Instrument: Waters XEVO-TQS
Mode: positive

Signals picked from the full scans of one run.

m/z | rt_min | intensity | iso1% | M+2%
261.012 | 1.99 | 2.0e7 | - | -
260.634 | 1.99 | 2.0e7 | - | -
260.823 | 1.99 | 1.9e7 | - | -
260.760 | 1.99 | 1.9e7 | - | -
261.138 | 1.99 | 1.9e7 | - | -
260.949 | 1.99 | 1.8e7 | - | -
260.508 | 1.99 | 1.7e7 | - | -
186.537 | 1.99 | 1.5e7 | - | -
198.383 | 1.99 | 1.5e7 | - | -
228.878 | 1.99 | 1.4e7 | - | -
229.004 | 1.99 | 1.4e7 | - | -
229.068 | 1.99 | 1.3e7 | - | -
228.626 | 1.99 | 1.3e7 | - | -
199.076 | 2.02 | 3.8e7 | - | -
199.013 | 2.02 | 3.7e7 | - | -
198.824 | 2.02 | 3.5e7 | - | -
199.139 | 2.02 | 3.5e7 | - | -
198.698 | 2.02 | 3.3e7 | - | -
198.635 | 2.02 | 3.1e7 | - | -
198.761 | 2.02 | 3.1e7 | - | -
199.202 | 2.02 | 3.0e7 | - | -
198.572 | 2.02 | 2.9e7 | - | -
198.446 | 2.02 | 2.4e7 | - | -
260.571 | 2.02 | 1.8e7 | - | -
228.689 | 2.02 | 1.4e7 | - | -
228.752 | 2.02 | 1.4e7 | - | -
260.382 | 2.02 | 1.4e7 | - | -
244.378 | 2.02 | 1.3e7 | - | -
125.987 | 2.02 | 1.3e7 | - | -
227.681 | 2.02 | 1.1e7 | - | -
198.887 | 2.06 | 3.2e7 | - | -
198.509 | 2.06 | 2.6e7 | - | -
97.193 | 2.06 | 2.4e7 | - | -
187.104 | 2.06 | 1.8e7 | - | -
186.726 | 2.06 | 1.5e7 | - | -
227.870 | 2.06 | 1.4e7 | - | -
243.244 | 2.06 | 1.2e7 | - | -
227.933 | 2.06 | 1.2e7 | - | -
113.008 | 2.09 | 4.5e7 | - | -
112.756 | 2.09 | 4.3e7 | - | -
